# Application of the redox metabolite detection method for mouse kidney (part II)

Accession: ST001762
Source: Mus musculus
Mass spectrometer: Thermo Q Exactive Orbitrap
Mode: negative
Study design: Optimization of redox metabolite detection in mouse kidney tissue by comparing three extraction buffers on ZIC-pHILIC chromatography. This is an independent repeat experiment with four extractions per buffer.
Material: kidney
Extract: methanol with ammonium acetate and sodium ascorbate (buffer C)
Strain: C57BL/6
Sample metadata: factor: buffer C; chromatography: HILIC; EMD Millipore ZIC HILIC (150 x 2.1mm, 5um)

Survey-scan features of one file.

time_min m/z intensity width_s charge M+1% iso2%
4.13 130.051 1.3e6 10 - - -
4.16 94.981 9.7e6 22 - - -
4.16 117.019 1.3e6 4 - - -
4.18 132.013 6.0e6 10 1 4 5
4.18 215.104 1.0e6 25 - - -
4.18 143.108 9.0e5 15 - - -
4.21 103.040 1.7e6 7 - - -
4.23 130.051 1.5e6 18 1 7 -
4.26 307.061 1.0e7 21 1 10 4
4.26 117.019 1.7e6 6 - - -
4.31 282.065 3.3e6 23 - - -
4.31 255.099 1.1e6 19 - - -
4.31 189.004 1.0e6 21 - - -
4.33 218.103 9.1e6 25 - - -
4.33 89.024 1.8e6 13 - - -
4.33 117.019 1.8e6 15 1 6 -
4.40 219.107 8.3e5 27 - - -
4.45 166.018 1.2e6 7 - - -
4.45 143.108 8.2e5 13 - - -
4.53 94.981 9.6e6 6 - - -
4.53 134.047 5.7e6 21 1 6 -
4.53 287.041 9.3e5 20 - - -
4.53 175.025 9.0e5 24 - - -
4.60 100.986 1.4e6 15 - - -
4.60 172.958 1.2e6 6 - - -
4.60 135.971 9.8e5 53 - - -
4.60 261.055 9.5e5 30 1 9 -
4.63 129.019 1.0e7 44 - - -
4.63 94.981 9.8e6 9 - - -
4.63 166.018 2.1e6 12 - - -
4.63 145.051 1.6e6 27 - - -
4.63 85.030 1.0e6 27 - - -
4.65 248.023 1.4e6 23 - - -
4.65 112.052 1.4e6 10 - - -
4.73 306.058 2.0e6 21 - - -
4.75 414.097 8.2e5 28 1 22 37
4.82 94.981 9.8e6 19 - - -
4.87 487.132 1.3e6 16 1 22 -
4.90 111.020 3.7e7 22 1 5 1
4.90 89.024 1.3e7 6 - - -
4.90 494.109 5.6e6 19 1 20 5
4.90 243.062 3.8e6 21 - - -
4.90 265.044 2.0e6 22 - - -
4.92 164.072 1.0e7 21 1 10 -
4.92 103.040 6.1e6 23 - - -
4.92 174.099 8.6e5 22 - - -
4.97 89.024 5.3e7 6 - - -
4.97 135.031 4.0e6 6 - - -
5.02 172.958 1.2e6 6 - - -
5.04 250.039 9.2e7 43 1 9 4
5.04 501.085 1.4e7 31 1 18 8
5.04 154.051 9.4e6 43 1 9 -
5.04 232.029 3.6e6 41 - - -
5.04 202.018 1.2e6 44 - - -
5.07 89.021 1.2e6 6 - - -
5.14 89.024 2.3e8 10 1 0 -
5.14 199.038 2.2e6 38 - - -
5.14 143.108 9.2e5 544 - - -
5.19 89.022 1.6e6 9 - - -
5.24 342.568 1.5e6 27 1 8 -
5.24 91.040 1.4e6 21 - - -
5.26 348.057 2.1e6 35 - - -
5.26 89.024 3.0e8 10 - - -
5.26 135.031 3.3e7 22 1 5 -
5.26 408.060 9.3e5 19 1 19 -
5.29 91.029 2.0e6 35 - - -
5.31 129.019 6.3e6 9 - - -
5.31 157.013 2.6e6 23 - - -
5.31 293.052 9.4e5 16 - - -
5.34 89.024 3.0e8 7 1 3 -
5.34 130.087 3.4e6 6 - - -
5.36 360.072 1.1e6 37 - - -
5.39 147.030 4.5e6 22 - - -
5.41 245.048 1.2e6 16 1 13 1
5.43 89.024 2.8e8 10 1 0 -
5.46 187.042 1.8e7 32 1 7 1
5.46 103.015 1.1e6 21 - - -
5.58 89.024 2.1e8 10 - - -
5.58 193.072 3.9e7 21 1 8 1
5.58 194.046 1.1e6 38 - - -
5.58 161.046 8.4e5 21 - - -
5.60 291.089 1.7e6 15 1 11 1
5.61 130.087 1.4e7 19 1 7 -
5.61 253.093 1.2e7 16 1 10 2
5.61 442.067 4.6e6 24 1 17 4
5.61 186.046 4.4e6 32 - - -
5.61 424.056 8.4e5 22 - - -
5.66 89.022 8.9e5 6 - - -
5.78 89.024 5.4e7 7 - - -
5.78 254.015 4.9e6 28 1 7 -
5.78 236.005 1.2e6 32 - - -
5.83 111.009 1.8e6 18 - - -
5.83 142.999 1.8e6 4 - - -
5.83 289.056 9.0e5 28 1 13 -
5.88 116.072 1.6e6 6 - - -
5.90 160.062 3.8e6 26 1 8 -
5.90 352.089 1.0e6 22 - - -
5.93 111.009 2.3e6 6 - - -
5.93 686.146 1.1e6 16 1 29 -
5.97 142.999 4.2e6 9 - - -
5.97 129.039 1.4e6 10 - - -
5.97 85.030 1.3e6 25 - - -
6.00 173.009 1.1e7 32 1 7 1
6.00 365.037 1.8e6 34 1 15 -
6.00 535.154 1.8e6 21 - - -
6.00 355.052 9.8e5 17 1 13 -
6.00 163.025 8.7e5 34 - - -
6.02 111.009 2.8e6 6 - - -
6.05 267.073 4.8e7 22 1 11 -
6.05 233.030 3.2e6 28 1 11 -
6.05 119.035 3.2e6 6 - - -
6.05 176.093 1.3e6 13 1 8 -
6.07 302.052 8.1e6 8 1 14 2
6.07 128.035 7.5e7 9 - - -
6.07 320.063 1.7e7 7 1 12 2
6.07 142.999 4.8e6 13 1 6 -
6.07 396.117 1.7e6 6 1 16 4
6.07 155.010 1.7e6 7 - - -
6.07 441.091 1.4e6 19 1 18 -
6.07 319.079 1.3e6 7 1 20 -
6.07 111.020 8.5e5 9 - - -
6.10 135.031 2.8e7 28 1 5 -
6.10 357.089 1.0e7 10 1 12 5
6.12 384.153 1.5e6 15 - - -
6.12 99.009 2.3e6 19 - - -
6.12 178.041 1.5e6 10 2 14 -
6.15 116.072 6.8e6 12 1 6 -
6.15 178.072 6.7e6 16 1 7 -
6.15 190.036 5.0e6 32 - - -
6.15 112.988 2.9e6 23 - - -
6.15 85.030 2.4e6 10 - - -
6.15 165.032 2.2e6 15 1 6 -
6.15 201.113 1.2e6 15 1 12 -
6.17 147.030 5.2e6 104 - - -
6.17 102.020 1.3e6 31 - - -
6.19 111.009 3.9e6 12 1 7 -
6.19 145.014 1.6e6 29 - - -
6.22 148.044 5.6e6 15 1 6 5
6.22 347.026 5.0e6 18 1 14 -
6.22 99.009 2.3e6 6 - - -
6.22 130.023 1.6e6 25 - - -
6.22 364.053 9.0e5 29 - - -
6.22 87.009 8.3e5 16 - - -
6.24 203.083 4.5e6 19 1 12 -
6.24 124.991 3.3e6 6 - - -
6.24 336.058 2.9e6 11 1 11 -
6.24 187.073 2.7e6 15 1 8 -
6.24 144.030 2.3e6 15 1 7 -
6.24 126.020 8.8e5 13 - - -
6.24 351.051 8.8e5 19 1 13 -
6.27 307.061 1.7e6 16 1 12 5
6.27 175.025 1.2e6 22 - - -
6.29 369.062 1.8e6 20 1 14 4
6.34 124.991 6.3e6 9 1 2 4
6.34 317.019 1.4e6 12 1 11 4
6.34 254.698 1.2e6 35 3 37 -
6.37 94.981 8.8e6 50 - - -
6.37 99.009 1.6e6 19 - - -
6.37 409.044 1.1e6 3 - - -
6.37 100.986 1.1e6 15 - - -
6.37 172.958 1.1e6 6 - - -
6.39 177.034 6.3e6 25 1 6 5
6.39 119.035 2.3e6 15 - - -
6.39 101.024 1.6e6 18 - - -
6.39 146.046 9.8e5 16 1 9 -
6.39 226.997 8.9e5 24 1 7 -
6.42 249.055 1.1e6 15 1 10 7
6.42 189.041 8.5e5 13 - - -
6.43 337.045 5.0e6 15 1 12 -
6.51 377.050 4.4e6 12 1 12 3
6.51 136.040 1.4e6 19 1 9 -
6.54 185.022 1.5e7 16 1 4 1
6.59 130.023 1.7e6 16 - - -
6.61 391.033 3.0e6 18 1 14 4
6.64 75.009 2.1e6 9 - - -
6.64 384.051 1.1e6 16 - - -
6.66 129.019 3.1e7 59 1 5 1
6.69 191.020 4.9e7 27 1 7 1
6.69 163.061 3.8e6 21 - - -
6.71 383.047 7.9e6 18 - - -
6.71 243.062 1.2e6 21 - - -
6.79 259.130 2.3e6 16 1 14 1
6.81 115.004 1.0e6 15 - - -
6.84 151.026 2.2e7 19 1 6 -
6.84 294.994 1.1e6 31 - - -
6.88 116.072 2.3e6 6 - - -
6.91 249.055 1.2e6 18 - - -
6.93 192.034 9.3e5 36 - - -
6.96 94.981 8.0e6 6 - - -
6.98 152.996 1.5e7 16 1 3 1
7.01 345.023 2.5e6 15 1 12 -
7.01 168.078 1.2e6 19 - - -
7.03 94.981 8.0e6 90 - - -
7.11 116.072 6.5e6 16 1 5 -
7.11 254.015 1.6e6 40 - - -
7.16 105.019 2.4e6 6 - - -
7.18 100.986 1.0e6 49 - - -
7.23 282.085 3.1e6 20 1 11 -
7.23 114.056 8.3e5 6 - - -
7.26 784.155 5.3e6 16 1 33 8
7.26 391.572 5.0e6 16 2 35 -
7.35 105.019 4.8e6 16 - - -
7.35 89.024 1.5e6 62 - - -
7.38 392.150 2.2e6 15 1 16 4
7.40 206.031 5.4e6 24 1 7 2
7.40 114.056 2.4e6 10 1 7 -
7.53 180.067 4.4e6 19 1 11 -
7.53 261.062 1.3e6 34 1 11 -
7.53 151.061 1.2e6 18 1 6 -
7.55 283.069 9.6e5 16 1 11 -
7.55 130.015 1.4e6 19 - - -
7.60 272.944 2.2e6 11 1 7 2
7.63 173.009 6.5e6 32 1 7 -
7.63 270.946 2.4e6 12 - - -
7.63 268.050 2.0e6 18 1 8 1
7.70 355.052 3.6e6 28 - - -
7.70 167.021 3.4e6 6 - - -
7.72 103.004 1.4e7 7 - - -
7.72 88.004 1.1e6 13 - - -
7.79 349.039 1.5e6 19 1 12 -
7.80 335.043 1.1e7 16 - - -
7.80 334.047 2.9e6 16 - - -
7.82 103.004 1.8e7 6 - - -
7.85 336.046 1.2e6 15 1 16 -
7.87 331.053 3.9e6 18 - - -
7.87 98.967 2.4e6 9 - - -
7.87 369.099 1.0e6 15 1 15 -
7.89 327.057 7.4e6 16 1 12 3
7.90 163.025 1.2e8 22 1 6 1
7.90 167.021 6.7e6 13 1 6 -
7.90 324.130 1.3e6 13 1 14 4
7.92 222.098 4.8e6 17 1 9 2
7.92 254.698 8.9e5 12 - - -
7.97 307.048 7.1e6 13 1 11 -
7.97 196.075 3.8e6 16 - - -
7.97 146.082 2.8e6 16 1 6 -
7.97 306.052 1.7e6 14 - - -
7.97 198.072 1.2e6 16 1 11 -
7.97 163.018 8.5e5 15 - - -
7.99 101.024 3.7e6 21 - - -
7.99 403.556 9.5e5 12 2 27 -
8.04 279.053 7.3e6 13 - - -
8.04 115.004 1.2e6 7 - - -
8.06 309.046 7.6e6 13 1 12 -
8.07 96.970 9.2e6 21 - - -
8.07 165.040 8.1e6 18 1 6 2
8.07 98.967 3.5e6 12 - - -
8.07 173.093 1.6e6 18 - - -
8.09 135.030 9.0e7 16 1 4 1
8.09 383.115 2.1e6 16 - - -
8.09 278.057 2.0e6 13 - - -
8.09 343.052 8.7e5 13 1 19 7
8.12 281.051 7.6e6 11 1 9 -
8.12 180.991 2.4e6 15 - - -
8.12 157.037 1.1e6 19 - - -
8.14 145.014 1.1e8 21 1 6 1
8.14 245.043 4.6e6 14 1 7 2
8.14 115.004 2.2e6 6 - - -
8.14 268.050 1.6e6 16 - - -
8.14 214.996 1.1e6 19 - - -
8.21 291.036 3.7e6 17 - - -
8.21 120.012 8.1e5 19 - - -
8.24 337.042 2.8e6 22 1 13 4
8.24 161.009 9.0e5 37 1 7 -
8.26 572.081 4.7e6 13 1 17 5
8.26 285.536 1.9e6 13 - - -
8.34 199.001 1.2e6 13 - - -
8.39 181.072 8.6e6 18 1 7 -
8.44 89.024 1.5e6 9 - - -
8.49 111.009 9.5e5 22 - - -
8.51 226.997 4.8e6 23 1 7 35
8.51 239.115 3.8e6 14 1 11 -
8.51 174.041 2.3e6 22 - - -
8.54 113.024 1.3e6 7 - - -
8.56 89.024 3.0e6 7 - - -
8.59 111.009 1.1e6 6 - - -
8.61 215.033 3.7e6 18 - - -
8.61 139.985 1.7e6 18 - - -
8.61 203.104 9.0e5 15 - - -
8.63 71.014 2.6e6 12 - - -
8.63 118.051 2.4e6 7 - - -
8.63 308.099 9.3e5 15 1 14 -
8.68 179.056 3.4e6 31 - - -
8.68 113.024 2.9e6 9 - - -
8.68 87.009 1.6e6 36 - - -
8.71 195.051 3.5e7 15 1 7 1
8.71 129.019 7.7e6 52 1 6 1
8.71 367.106 3.0e6 12 1 11 3
8.71 353.090 2.5e6 9 1 13 3
8.71 439.149 2.1e6 13 1 21 4
8.71 383.101 2.0e6 11 1 11 4
8.71 217.030 1.3e6 18 - - -
8.71 298.115 1.2e6 12 1 12 11
8.73 383.047 1.7e6 25 - - -
8.73 165.041 1.9e7 15 1 6 1
8.76 89.024 4.9e6 9 - - -
8.76 71.014 3.2e6 7 - - -
8.78 154.062 6.9e6 13 1 7 -
8.78 101.024 3.7e6 34 1 6 -
8.80 379.069 1.3e6 16 - - -
8.80 664.120 1.3e6 12 - - -
8.81 88.040 3.7e6 6 - - -
8.81 371.084 2.8e6 9 1 15 4
8.81 124.007 2.2e6 4 - - -
8.81 363.074 1.8e6 6 1 12 -
8.81 143.035 9.5e5 25 - - -
8.83 89.024 4.5e6 20 - - -
8.83 119.035 2.6e6 28 - - -
8.83 341.073 1.9e6 7 1 12 1
8.83 161.046 1.2e6 42 - - -
8.83 192.023 1.2e6 29 - - -
8.83 349.059 9.7e5 7 1 19 -
8.86 294.029 1.0e7 17 - - -
8.86 129.019 5.8e6 27 - - -
8.86 71.014 3.4e6 26 - - -
8.86 339.057 1.7e6 13 1 7 -
8.86 310.126 1.3e6 12 1 11 -
8.88 130.051 1.2e6 16 - - -
8.90 115.004 1.0e7 6 - - -
8.90 88.040 7.0e6 17 - - -
8.90 387.165 4.6e6 13 - - -
8.90 436.159 1.9e6 14 - - -
8.90 192.988 8.5e5 12 - - -
8.93 367.052 1.6e7 48 1 16 -
8.93 470.061 5.8e6 16 - - -
8.93 382.551 4.6e6 10 - - -
8.93 113.024 3.3e6 25 - - -
8.93 125.018 3.1e6 20 - - -
8.93 242.080 2.9e6 14 1 7 -
8.93 328.117 2.3e6 13 1 13 -
8.93 766.113 1.9e6 13 1 32 -
8.93 228.081 1.4e6 22 1 22 -
8.93 316.117 1.3e6 10 - - -
8.93 295.033 1.2e6 13 1 25 -
8.93 125.001 1.0e6 17 - - -
8.93 381.543 9.5e5 6 - - -
8.95 130.062 4.4e6 19 - - -
8.95 254.698 3.2e6 13 3 38 -
8.95 78.959 1.1e6 6 - - -
8.95 152.996 1.1e6 14 - - -
8.98 318.096 1.0e8 16 1 10 2
8.98 171.007 7.0e7 17 1 3 -
8.98 256.096 1.4e7 16 - - -
8.98 197.022 1.2e7 16 - - -
8.98 245.114 1.2e6 14 - - -
8.99 428.110 4.6e6 13 - - -
8.99 513.199 8.1e5 11 - - -
9.00 865.268 1.6e6 9 - - -
9.00 174.999 1.1e6 9 - - -
9.00 442.125 9.1e5 10 - - -
9.02 175.016 8.5e6 13 - - -
9.02 608.160 5.9e6 12 1 21 8
9.02 175.014 3.9e6 9 - - -
9.02 689.234 1.6e6 12 1 25 -
9.02 814.250 1.3e6 10 - - -
9.02 181.027 9.6e5 12 - - -
9.05 432.128 4.0e7 14 1 17 4
9.05 381.111 2.5e7 13 1 10 5
9.05 603.160 5.5e6 10 1 19 -
9.05 226.049 2.3e6 13 - - -
9.05 175.011 1.8e6 16 - - -
9.05 178.032 1.7e6 22 - - -
9.05 257.099 1.6e6 12 1 19 -
9.05 78.959 1.5e6 10 - - -
9.05 175.087 1.5e6 7 - - -
9.05 175.051 1.1e6 6 - - -
9.05 241.072 1.1e6 14 - - -
9.05 350.049 8.6e5 17 - - -
9.05 112.988 8.4e5 16 - - -
9.07 346.056 1.3e8 14 - - -
9.07 348.061 2.2e6 16 - - -
9.07 404.114 9.4e5 12 - - -
9.10 115.004 2.4e7 12 1 5 -
9.10 347.060 1.5e7 14 - - -
9.10 557.144 9.9e6 11 1 20 -
9.10 693.123 3.6e6 8 1 22 -
9.10 779.195 2.1e6 12 - - -
9.10 506.125 1.8e6 11 1 22 -
9.10 373.039 1.6e6 20 1 33 -
9.10 134.047 1.5e6 16 - - -
9.10 473.066 1.2e6 10 - - -
9.10 85.030 1.1e6 54 - - -
9.10 124.002 1.1e6 6 - - -
9.10 631.142 9.8e5 11 - - -
9.10 230.020 8.9e5 4 - - -
9.10 346.078 8.7e5 9 - - -
9.12 175.025 1.5e9 20 1 7 1
9.12 522.088 3.4e7 12 1 21 4
9.12 174.017 8.7e6 26 - - -
9.12 87.009 4.7e6 23 - - -
9.12 728.177 1.8e6 13 - - -
9.12 127.004 1.3e6 14 - - -
9.12 682.161 9.8e5 10 - - -
9.12 346.034 8.7e5 10 - - -
9.14 351.057 6.4e7 19 1 13 3
9.14 471.071 2.3e7 12 1 14 -
9.14 596.086 8.9e5 9 1 13 -
9.14 211.001 9.9e5 13 - - -
9.17 300.040 6.7e7 16 1 9 5
9.17 175.031 7.1e6 20 - - -
